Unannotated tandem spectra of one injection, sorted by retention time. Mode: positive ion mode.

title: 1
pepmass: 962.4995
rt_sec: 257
mz_values: [326.169,471.222,548.272,549.274,570.293,740.396,792.394,793.396,794.397,962.502]
intensity_values: [27,17,100,30,18,35,94,39,13,98]

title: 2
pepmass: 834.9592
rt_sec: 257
mz_values: [229.152,292.130,421.171,422.174,440.246,530.299,562.219,617.297,730.375,834.963]
intensity_values: [77,35,49,12,16,8,13,11,14,100]

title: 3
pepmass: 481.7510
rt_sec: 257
mz_values: [120.078,143.116,199.103,217.130,223.102,227.098,245.126,268.161,326.167,471.217]
intensity_values: [100,27,12,29,60,56,29,14,41,28]

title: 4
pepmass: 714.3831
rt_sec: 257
mz_values: [171.145,175.105,199.143,258.147,322.144,473.204,583.323,647.310,648.322,653.404]
intensity_values: [34,56,34,19,78,22,45,100,29,24]

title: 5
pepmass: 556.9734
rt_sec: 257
mz_values: [136.074,169.135,181.096,197.123,229.154,230.155,292.126,293.134,421.175,422.172]
intensity_values: [26,8,16,11,100,12,45,6,10,7]

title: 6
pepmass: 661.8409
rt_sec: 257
mz_values: [173.125,201.121,229.144,230.111,231.110,235.136,300.188,337.222,435.259,609.336]
intensity_values: [18,45,10,100,13,7,38,9,8,11]

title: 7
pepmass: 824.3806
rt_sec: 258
mz_values: [229.153,245.127,360.188,440.246,441.253,491.176,492.181,534.221,562.215,563.218]
intensity_values: [100,15,36,35,27,59,19,17,79,21]

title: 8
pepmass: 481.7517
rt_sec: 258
mz_values: [120.080,143.115,171.110,217.132,223.105,227.100,245.125,298.170,326.167,471.220]
intensity_values: [100,14,9,25,50,48,19,9,31,14]

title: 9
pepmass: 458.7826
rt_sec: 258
mz_values: [110.070,223.158,229.153,230.155,233.139,251.151,347.178,365.193,366.195,450.287]
intensity_values: [19,6,100,17,5,20,16,49,9,5]

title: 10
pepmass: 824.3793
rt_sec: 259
mz_values: [229.151,244.125,288.115,360.191,440.250,491.178,492.184,534.216,562.212,563.218]
intensity_values: [100,31,18,26,66,74,24,30,77,29]

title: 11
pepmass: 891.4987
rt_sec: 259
mz_values: [136.074,229.149,360.192,383.223,627.334,628.338,647.347,648.342,889.469,891.496]
intensity_values: [12,21,14,55,31,22,13,15,100,37]

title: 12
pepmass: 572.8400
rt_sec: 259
mz_values: [201.122,229.154,230.158,251.151,343.162,565.314]
intensity_values: [3,100,12,3,3,3]

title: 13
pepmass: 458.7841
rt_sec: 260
mz_values: [110.070,223.153,229.153,230.156,251.150,261.135,279.145,347.184,365.192,366.196]
intensity_values: [16,11,100,10,13,6,5,10,43,7]

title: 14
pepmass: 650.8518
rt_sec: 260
mz_values: [201.124,213.081,230.110,231.102,244.124,245.136,300.190,365.216,463.251,594.332]
intensity_values: [19,9,100,33,15,16,26,9,17,11]

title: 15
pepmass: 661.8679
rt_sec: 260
mz_values: [229.142,230.112,231.094,245.111,246.118,344.173,356.151,496.303,497.327,583.323]
intensity_values: [6,9,10,100,13,7,6,14,7,14]

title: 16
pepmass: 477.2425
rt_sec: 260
mz_values: [120.080,121.079,217.135,245.112,246.119,267.149,295.145,316.168,394.212,443.224]
intensity_values: [42,14,17,100,13,53,62,12,25,11]

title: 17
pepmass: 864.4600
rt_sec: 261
mz_values: [229.149,244.128,245.134,300.192,357.214,463.255,656.332,657.322,707.383,708.378]
intensity_values: [2,100,17,9,6,5,20,3,7,5]

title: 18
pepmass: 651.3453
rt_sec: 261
mz_values: [201.121,230.113,231.095,232.098,300.189,301.194,337.227,365.212,463.247,609.339]
intensity_values: [27,38,100,16,30,11,9,12,10,11]

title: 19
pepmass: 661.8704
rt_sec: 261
mz_values: [201.121,231.097,242.153,245.113,246.114,300.198,342.183,397.241,496.313,583.313]
intensity_values: [25,22,17,100,26,15,11,15,17,13]

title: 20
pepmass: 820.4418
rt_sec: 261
mz_values: [185.165,229.148,244.127,245.130,247.143,273.146,395.205,491.182,656.320,657.355]
intensity_values: [12,22,100,20,8,6,7,9,11,7]

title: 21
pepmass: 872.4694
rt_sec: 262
mz_values: [229.160,244.129,245.131,300.190,331.161,357.212,463.259,656.333,657.338,707.379]
intensity_values: [4,100,19,14,4,6,7,12,5,10]

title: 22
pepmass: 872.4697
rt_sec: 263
mz_values: [229.147,244.129,245.129,300.188,357.211,463.249,485.240,656.322,657.324,707.372]
intensity_values: [5,100,12,12,10,11,4,10,4,6]

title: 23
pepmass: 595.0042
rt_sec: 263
mz_values: [86.093,136.073,197.126,229.152,230.160,240.097,249.159,277.148,344.178,534.253]
intensity_values: [10,12,11,100,21,12,28,19,15,18]

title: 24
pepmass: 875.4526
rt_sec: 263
mz_values: [201.126,244.127,245.131,300.190,357.211,463.253,656.320,707.382,708.394,875.442]
intensity_values: [6,100,22,31,6,11,13,7,6,8]

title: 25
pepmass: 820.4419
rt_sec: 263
mz_values: [120.084,215.135,228.131,244.127,245.116,360.192,581.339,583.306,656.330,803.412]
intensity_values: [7,7,9,100,14,9,8,10,11,8]

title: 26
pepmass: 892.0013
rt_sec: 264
mz_values: [229.152,258.104,277.157,405.216,406.212,530.292,534.253,686.393,843.465,891.995]
intensity_values: [87,13,11,27,12,13,55,12,21,100]

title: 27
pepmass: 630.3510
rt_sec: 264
mz_values: [150.055,187.106,199.138,215.101,227.099,229.153,230.156,249.124,475.218,583.329]
intensity_values: [4,11,3,3,4,100,17,5,5,5]

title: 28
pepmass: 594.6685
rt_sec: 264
mz_values: [86.094,136.073,229.154,230.151,249.160,258.110,367.234,405.205,534.252,535.263]
intensity_values: [12,12,100,13,33,16,12,15,12,11]

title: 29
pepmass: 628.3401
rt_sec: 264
mz_values: [150.057,187.106,199.106,199.143,215.102,229.153,230.156,249.126,475.220,583.324]
intensity_values: [4,12,2,3,5,100,13,3,3,4]

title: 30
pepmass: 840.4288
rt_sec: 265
mz_values: [229.152,263.140,322.151,328.220,350.148,351.146,513.210,514.214,584.295,612.274]
intensity_values: [72,11,29,13,100,20,89,24,11,26]

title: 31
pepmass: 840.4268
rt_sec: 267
mz_values: [229.152,230.154,322.153,328.217,350.146,351.151,513.209,514.214,612.278,613.283]
intensity_values: [93,11,38,11,100,28,96,41,49,18]

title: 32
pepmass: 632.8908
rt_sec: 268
mz_values: [187.106,215.101,229.153,230.155]
intensity_values: [11,5,100,17]

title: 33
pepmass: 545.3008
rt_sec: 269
mz_values: [173.127,201.121,217.131,229.152,230.157,245.124,286.176,300.188,383.227,384.228]
intensity_values: [62,71,13,100,11,13,24,47,83,24]

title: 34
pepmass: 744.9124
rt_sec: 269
mz_values: [169.134,229.154,230.157,338.137,409.211,437.204,438.203,550.290,551.296,686.398]
intensity_values: [11,100,11,14,14,61,10,21,13,10]

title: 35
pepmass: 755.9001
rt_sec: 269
mz_values: [169.129,229.151,230.155,338.127,409.201,437.199,438.199,550.281,686.384,755.894]
intensity_values: [10,100,21,13,14,47,18,24,11,15]

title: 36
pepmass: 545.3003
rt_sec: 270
mz_values: [173.125,201.120,217.130,229.151,245.124,286.173,300.189,383.224,384.231,399.199]
intensity_values: [60,100,20,87,24,23,62,99,19,21]

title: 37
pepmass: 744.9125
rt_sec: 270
mz_values: [169.132,229.153,230.155,338.133,409.205,437.203,438.202,550.285,551.284,686.397]
intensity_values: [15,100,13,7,22,39,13,21,8,9]

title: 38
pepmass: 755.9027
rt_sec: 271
mz_values: [229.152,230.151,409.206,437.202,438.206,550.286,551.292,607.309,686.402,755.909]
intensity_values: [100,9,14,50,9,19,14,10,10,13]

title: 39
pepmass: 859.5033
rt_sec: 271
mz_values: [230.112,231.171,258.108,437.203,441.306,454.230,567.309,568.317,624.331,859.504]
intensity_values: [10,23,35,11,40,17,17,15,11,100]

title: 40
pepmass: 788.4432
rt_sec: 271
mz_values: [187.141,215.136,229.152,230.154,317.186,342.226,413.204,431.205,502.288,788.443]
intensity_values: [14,25,100,11,4,4,3,5,4,6]

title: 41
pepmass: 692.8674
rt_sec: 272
mz_values: [120.084,229.149,245.110,267.147,268.154,295.142,296.143,394.208,395.211,465.252]
intensity_values: [14,26,33,44,12,100,15,52,17,26]

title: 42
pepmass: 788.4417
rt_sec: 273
mz_values: [187.142,188.146,215.138,229.153,230.157,316.187,431.212,439.288,530.281,788.438]
intensity_values: [12,3,13,100,13,5,5,5,5,9]

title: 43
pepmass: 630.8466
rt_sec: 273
mz_values: [86.094,187.106,188.114,199.181,215.099,227.170,229.153,230.156,231.163]
intensity_values: [2,13,2,3,12,2,100,12,5]

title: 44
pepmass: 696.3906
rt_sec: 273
mz_values: [200.137,228.132,245.112,246.118,267.146,295.139,342.178,394.210,583.319,584.331]
intensity_values: [35,14,100,15,6,14,7,8,23,8]

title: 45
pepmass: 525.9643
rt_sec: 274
mz_values: [86.097,110.071,187.142,188.145,189.088,215.097,215.137,229.151,230.150,231.171]
intensity_values: [8,14,97,10,7,7,28,100,12,8]

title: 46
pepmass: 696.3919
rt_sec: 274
mz_values: [200.138,228.132,245.112,246.114,295.150,342.177,455.260,583.321,584.320,638.349]
intensity_values: [24,16,100,14,4,7,6,14,7,4]

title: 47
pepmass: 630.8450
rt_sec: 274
mz_values: [136.076,187.104,211.143,215.103,229.151,230.158,231.171,292.123,326.170,421.170]
intensity_values: [17,26,5,9,100,26,19,9,5,10]

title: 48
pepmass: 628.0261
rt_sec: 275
mz_values: [86.095,136.074,181.094,187.102,229.154,231.169,232.175,292.128,302.154,421.175]
intensity_values: [11,16,13,16,100,59,10,28,8,15]

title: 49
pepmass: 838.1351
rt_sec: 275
mz_values: [245.112,246.109,298.170,455.260,583.322,624.381,653.353,654.362,827.428,828.424]
intensity_values: [100,16,9,7,13,7,22,10,6,7]

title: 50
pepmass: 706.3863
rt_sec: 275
mz_values: [175.108,199.140,200.137,228.134,229.137,229.154,245.110,306.153,583.321,631.309]
intensity_values: [24,13,100,38,14,16,55,17,21,30]

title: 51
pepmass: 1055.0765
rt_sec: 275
mz_values: [245.111,246.117,373.162,647.305,827.427,828.428,905.449,1044.072,1052.541,1053.545]
intensity_values: [100,15,13,18,39,29,13,8,48,49]

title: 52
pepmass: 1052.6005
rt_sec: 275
mz_values: [245.112,246.113,583.317,588.304,589.295,647.287,827.427,828.431,829.432,969.034]
intensity_values: [100,17,13,28,16,13,74,18,16,12]

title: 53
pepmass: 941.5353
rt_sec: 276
mz_values: [215.138,292.129,421.170,422.173,441.309,442.318,617.283,730.380,731.380,941.536]
intensity_values: [14,10,29,7,19,8,7,8,9,100]

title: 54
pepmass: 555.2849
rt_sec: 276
mz_values: [120.079,217.135,219.146,223.107,224.108,227.100,245.126,247.142,326.168,471.220]
intensity_values: [100,15,31,78,19,21,25,31,22,23]

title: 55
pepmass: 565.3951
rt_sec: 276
mz_values: [114.103,120.078,121.077,175.118,201.116,219.146,223.107,245.123,337.244,565.395]
intensity_values: [5,26,5,13,5,30,5,7,6,100]

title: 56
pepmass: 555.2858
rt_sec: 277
mz_values: [120.079,217.130,219.147,223.105,227.104,245.128,247.143,318.176,326.167,471.223]
intensity_values: [100,15,31,53,19,12,26,13,33,15]

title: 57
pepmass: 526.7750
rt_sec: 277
mz_values: [120.079,187.143,227.097,229.112,229.150,247.125,267.155,295.141,344.182,394.207]
intensity_values: [45,35,66,32,49,36,36,58,100,51]

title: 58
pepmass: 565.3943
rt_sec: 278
mz_values: [120.079,160.081,201.122,219.143,223.139,229.151,253.110,548.264,549.274,565.390]
intensity_values: [24,7,10,11,7,7,9,7,8,100]

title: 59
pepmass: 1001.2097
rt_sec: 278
mz_values: [245.111,304.134,409.170,475.217,583.333,636.328,653.360,654.365,655.365,734.353]
intensity_values: [24,15,20,24,15,14,100,33,19,16]

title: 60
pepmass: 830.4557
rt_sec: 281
mz_values: [175.105,200.137,228.132,229.131,322.139,323.141,421.204,455.262,583.315,647.304]
intensity_values: [51,54,67,18,100,20,28,18,54,65]

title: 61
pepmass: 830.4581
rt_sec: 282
mz_values: [175.106,200.138,228.130,229.143,322.139,583.328,615.322,615.819,647.308,648.304]
intensity_values: [48,98,78,16,100,33,14,16,49,22]

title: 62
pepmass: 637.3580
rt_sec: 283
mz_values: [129.102,183.146,187.102,243.169,414.229,439.141,458.188,566.387,607.308,625.296]
intensity_values: [5,5,14,100,6,7,6,7,6,5]

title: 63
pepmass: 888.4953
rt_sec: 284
mz_values: [229.153,230.154,302.171,397.240,415.257,439.290,516.303,550.282,689.433,888.498]
intensity_values: [100,15,7,12,6,7,5,8,5,8]

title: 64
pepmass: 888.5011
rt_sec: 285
mz_values: [173.127,201.127,229.153,230.155,397.238,439.287,517.293,613.309,631.310,888.508]
intensity_values: [6,4,100,15,7,7,4,5,4,15]

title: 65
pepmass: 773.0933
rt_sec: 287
mz_values: [150.055,200.138,227.098,228.133,249.124,326.168,342.184,475.219,583.321,584.327]
intensity_values: [36,100,27,47,34,43,15,47,64,18]

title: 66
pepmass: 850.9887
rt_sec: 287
mz_values: [228.133,231.168,232.168,324.222,409.206,437.204,441.309,442.305,550.285,607.311]
intensity_values: [32,100,18,20,20,48,63,18,45,23]

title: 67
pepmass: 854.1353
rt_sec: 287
mz_values: [200.138,228.133,231.167,232.165,437.197,438.197,441.303,442.311,550.282,551.283]
intensity_values: [15,13,100,18,41,18,57,13,32,14]

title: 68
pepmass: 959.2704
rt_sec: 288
mz_values: [201.121,245.111,246.115,300.191,342.181,435.257,455.258,583.321,584.310,827.433]
intensity_values: [12,100,12,15,7,7,9,17,14,7]

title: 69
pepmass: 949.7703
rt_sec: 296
mz_values: [136.075,245.113,246.113,314.179,342.187,463.263,472.286,583.322,584.328,827.449]
intensity_values: [6,100,13,6,7,6,6,11,9,9]

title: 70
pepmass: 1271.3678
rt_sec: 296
mz_values: [245.111,246.113,583.310,707.370,827.423,828.432,829.465,1265.640,1266.390,1269.365]
intensity_values: [100,14,9,11,11,9,8,12,13,7]

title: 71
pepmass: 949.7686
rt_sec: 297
mz_values: [245.112,246.114,341.154,365.216,455.275,463.249,583.330,584.324,638.346,827.433]
intensity_values: [100,16,4,6,5,10,15,9,6,8]

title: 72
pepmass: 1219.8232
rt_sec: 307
mz_values: [353.245,354.249,371.256,389.266,390.270,407.276,795.539,813.549,814.552,815.553]
intensity_values: [35,8,18,89,23,11,10,100,54,15]

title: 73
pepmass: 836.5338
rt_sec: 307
mz_values: [353.243,371.257,389.264,429.257,430.261,431.265,447.268,448.271,836.529]
intensity_values: [3,3,3,100,29,5,30,7,2]

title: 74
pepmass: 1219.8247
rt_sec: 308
mz_values: [353.244,354.247,371.255,389.265,390.270,407.276,795.537,813.548,814.551,815.553]
intensity_values: [30,5,14,72,16,13,9,100,51,13]

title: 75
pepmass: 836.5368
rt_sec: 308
mz_values: [353.246,354.251,389.268,429.260,430.264,431.270,447.270,448.273,836.535]
intensity_values: [3,3,2,100,32,4,29,6,4]

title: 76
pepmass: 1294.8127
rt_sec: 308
mz_values: [424.302,429.257,830.574,831.585,835.530,836.534,837.539,888.536,889.538,893.492]
intensity_values: [9,12,8,8,100,53,14,11,6,9]

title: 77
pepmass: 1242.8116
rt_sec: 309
mz_values: [424.303,425.306,426.309,429.259,430.260,447.270,814.556,835.530,836.533,837.536]
intensity_values: [36,33,13,63,15,17,11,100,52,17]

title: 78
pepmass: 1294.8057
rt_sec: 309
mz_values: [424.304,429.260,830.583,831.588,835.539,836.542,837.552,888.544,889.549,893.499]
intensity_values: [9,9,8,8,100,44,14,12,7,8]

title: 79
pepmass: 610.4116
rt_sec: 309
mz_values: [245.155,253.152,271.169,335.239,353.247,354.247,371.255,372.253,389.266,390.272]
intensity_values: [9,7,10,15,100,15,38,7,50,21]

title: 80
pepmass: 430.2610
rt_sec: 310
mz_values: [158.109,191.099,211.144,217.161,235.139,289.122,353.242,354.252,371.260,430.264]
intensity_values: [25,44,26,22,26,22,37,29,27,100]

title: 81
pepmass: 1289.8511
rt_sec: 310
mz_values: [424.307,425.297,429.245,813.552,814.582,830.575,831.571,832.569,835.526,888.521]
intensity_values: [75,16,12,11,12,100,59,9,76,12]

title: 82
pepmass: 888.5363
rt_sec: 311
mz_values: [137.055,193.085,427.233,429.258,430.256,446.255,447.271,448.270,487.223,835.540]
intensity_values: [6,6,6,100,13,6,24,7,10,15]

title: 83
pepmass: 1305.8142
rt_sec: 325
mz_values: [489.230,490.238,491.237,839.562,840.567,841.568,897.523,898.527,899.529,900.526]
intensity_values: [43,13,11,63,72,17,100,55,29,18]

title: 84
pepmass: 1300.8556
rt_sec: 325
mz_values: [431.275,432.279,484.279,484.330,489.237,839.563,840.567,841.581,892.569,897.520]
intensity_values: [9,4,4,6,15,100,67,12,5,12]

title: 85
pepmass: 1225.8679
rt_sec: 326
mz_values: [355.260,356.263,373.271,374.274,391.281,799.570,800.574,817.580,818.582,819.585]
intensity_values: [16,4,62,15,9,13,8,100,54,15]

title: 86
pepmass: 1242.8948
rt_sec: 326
mz_values: [373.271,426.319,427.322,817.580,818.583,819.587,834.607,835.611,836.613,839.561]
intensity_values: [14,96,27,100,56,15,56,28,7,8]

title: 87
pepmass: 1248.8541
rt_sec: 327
mz_values: [426.318,427.318,431.274,817.579,818.578,819.583,835.608,839.557,840.564,841.564]
intensity_values: [30,26,45,14,30,27,13,100,57,19]

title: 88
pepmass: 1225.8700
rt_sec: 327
mz_values: [355.259,356.266,373.270,374.274,391.280,799.565,800.571,817.577,818.581,819.582]
intensity_values: [19,5,74,18,10,12,7,100,54,15]

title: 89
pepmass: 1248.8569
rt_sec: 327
mz_values: [426.319,427.321,431.275,818.579,819.585,835.606,836.612,839.560,840.564,841.568]
intensity_values: [27,26,48,36,28,14,14,100,56,21]

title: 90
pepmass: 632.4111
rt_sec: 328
mz_values: [337.256,355.260,356.264,357.269,373.274,374.270,431.273,432.269,465.251,632.415]
intensity_values: [5,100,27,7,41,7,12,5,19,9]

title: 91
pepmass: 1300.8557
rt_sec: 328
mz_values: [431.274,484.266,489.240,835.615,839.561,840.561,841.562,892.561,893.567,897.527]
intensity_values: [8,3,8,4,100,51,15,4,8,15]

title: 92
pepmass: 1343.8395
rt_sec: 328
mz_values: [431.269,529.269,838.558,839.552,840.561,841.565,842.557,937.506,937.563,938.562]
intensity_values: [7,2,2,100,49,14,5,3,3,2]

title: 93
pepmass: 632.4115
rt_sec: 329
mz_values: [246.152,355.262,356.267,357.266,373.274,374.274,375.284,391.274,431.274,465.254]
intensity_values: [5,100,36,6,43,6,6,4,13,16]

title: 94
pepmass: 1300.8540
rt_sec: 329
mz_values: [431.279,484.272,489.235,839.566,840.563,841.576,892.570,893.571,894.565,897.523]
intensity_values: [12,3,7,100,46,14,9,4,3,14]

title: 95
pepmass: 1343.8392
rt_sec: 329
mz_values: [431.264,529.252,839.560,840.561,841.567,937.533,1247.847]
intensity_values: [3,2,100,55,20,6,2]

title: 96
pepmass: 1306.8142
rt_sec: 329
mz_values: [489.233,490.241,491.227,839.562,840.564,841.582,897.521,898.526,899.518,900.525]
intensity_values: [48,15,17,20,22,13,100,55,51,21]

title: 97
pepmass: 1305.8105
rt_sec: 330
mz_values: [489.235,490.237,491.230,839.565,840.566,841.564,897.522,898.526,899.520,900.521]
intensity_values: [71,18,22,49,51,23,100,51,47,15]

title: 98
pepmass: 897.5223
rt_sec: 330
mz_values: [431.275,432.277,433.278,489.232,490.231,491.233,492.238,839.557,861.547,897.512]
intensity_values: [45,14,7,100,23,29,7,13,11,7]

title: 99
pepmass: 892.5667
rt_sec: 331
mz_values: [355.261,426.207,429.260,431.275,432.276,487.210,489.245,839.566,855.520,889.465]
intensity_values: [6,6,6,100,27,7,13,26,9,6]

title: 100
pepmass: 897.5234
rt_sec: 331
mz_values: [431.271,432.277,453.245,471.172,487.216,489.233,490.240,491.228,861.578,880.039]
intensity_values: [46,18,7,6,14,100,42,29,7,7]

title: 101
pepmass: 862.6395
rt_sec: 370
mz_values: [369.278,370.280,387.289,388.292,405.297,423.312,437.192,440.336,441.341,445.290]
intensity_values: [53,10,100,24,23,7,16,32,8,13]

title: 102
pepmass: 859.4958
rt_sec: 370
mz_values: [337.258,369.278,370.280,387.288,388.292,405.298,423.313,437.193,438.199,440.337]
intensity_values: [4,57,12,100,20,21,8,36,7,25]

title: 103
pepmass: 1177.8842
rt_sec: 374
mz_values: [357.277,358.281,375.288,376.292,393.299,767.584,768.590,785.594,786.598,787.601]
intensity_values: [86,22,42,11,6,9,6,100,54,13]

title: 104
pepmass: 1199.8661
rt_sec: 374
mz_values: [415.279,416.282,417.281,433.290,434.292,807.572,808.576,809.578,810.587]
intensity_values: [95,25,3,14,4,100,52,15,2]

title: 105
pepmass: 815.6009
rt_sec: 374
mz_values: [337.252,338.254,357.277,369.278,370.279,371.281,387.286,388.290,389.289,405.296]
intensity_values: [8,3,6,100,25,5,77,20,3,6]

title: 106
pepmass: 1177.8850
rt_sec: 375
mz_values: [357.276,358.280,375.287,376.291,393.298,767.580,768.584,785.591,786.594,787.597]
intensity_values: [79,20,40,10,6,10,6,100,60,16]

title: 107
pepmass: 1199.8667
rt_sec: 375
mz_values: [415.280,416.283,417.284,433.290,434.296,807.574,808.577,809.581,810.593]
intensity_values: [100,26,3,16,4,94,51,15,2]

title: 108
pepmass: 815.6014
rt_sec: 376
mz_values: [184.073,337.252,357.279,358.286,369.279,370.278,387.288,388.289,423.229,427.192]
intensity_values: [6,8,32,16,100,39,86,23,6,6]

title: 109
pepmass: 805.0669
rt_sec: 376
mz_values: [357.277,358.278,375.288,410.325,415.280,416.283,433.291,434.294,608.418,608.921]
intensity_values: [7,2,2,5,100,18,16,4,3,2]

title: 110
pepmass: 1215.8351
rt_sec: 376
mz_values: [431.256,432.260,821.353,823.541,824.540,825.543,826.534,826.571,829.565,1215.830]
intensity_values: [27,9,2,100,52,14,3,3,2,4]

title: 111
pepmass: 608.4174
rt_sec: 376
mz_values: [147.114,167.101,220.105,339.265,357.278,358.279,359.281,375.281,431.238,449.260]
intensity_values: [4,4,5,4,100,35,5,4,7,6]

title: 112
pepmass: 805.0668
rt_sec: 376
mz_values: [357.277,375.281,410.320,415.278,416.280,433.288,434.296,608.412,608.918]
intensity_values: [7,3,6,100,21,16,3,2,2]

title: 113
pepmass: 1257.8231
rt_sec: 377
mz_values: [416.283,473.239,474.239,475.236,476.244,807.570,865.531,866.532,867.526,868.531]
intensity_values: [3,100,29,23,6,4,27,14,11,4]

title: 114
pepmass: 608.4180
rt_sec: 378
mz_values: [167.110,215.177,243.205,339.262,357.278,358.282,431.237,449.264,467.267,608.417]
intensity_values: [5,6,5,5,100,24,8,10,7,11]

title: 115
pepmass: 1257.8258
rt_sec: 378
mz_values: [473.239,474.243,475.235,476.238,807.570,808.574,830.584,865.527,866.538,867.537]
intensity_values: [100,25,34,8,3,4,4,22,10,9]

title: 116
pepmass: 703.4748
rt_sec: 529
mz_values: [123.044,183.063,184.072,185.073,335.215,336.224,391.247,563.504,564.506,703.475]
intensity_values: [3,3,100,4,15,3,6,3,3,77]

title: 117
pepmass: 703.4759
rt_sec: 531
mz_values: [123.041,137.055,184.072,185.076,335.218,336.221,391.247,563.500,564.507,703.474]
intensity_values: [2,2,61,3,10,2,6,9,3,100]

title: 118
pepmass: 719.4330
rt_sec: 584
mz_values: [137.055,181.081,183.060,184.073,197.079,255.116,327.139,327.171,329.154,330.154]
intensity_values: [12,7,8,37,17,18,8,11,100,18]

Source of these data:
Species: Mus musculus
MS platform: maXis
Study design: Fecal cultures were incubated with microbially conjugated bile acids (amino acid conjugates of Gly, Ile, Leu, Phe, Tyr) at three concentrations. Blanks, extraction blanks, no-sample wells and unexposed fecal samples serve as controls.
Preparation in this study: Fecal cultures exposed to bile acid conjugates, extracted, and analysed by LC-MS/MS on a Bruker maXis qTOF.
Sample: method: LC-MS maXis; treatment: Phe-conjugated bile acid; dose: 25 uM; material: fecal culture
Title: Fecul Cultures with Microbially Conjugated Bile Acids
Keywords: Bile acid
MassIVE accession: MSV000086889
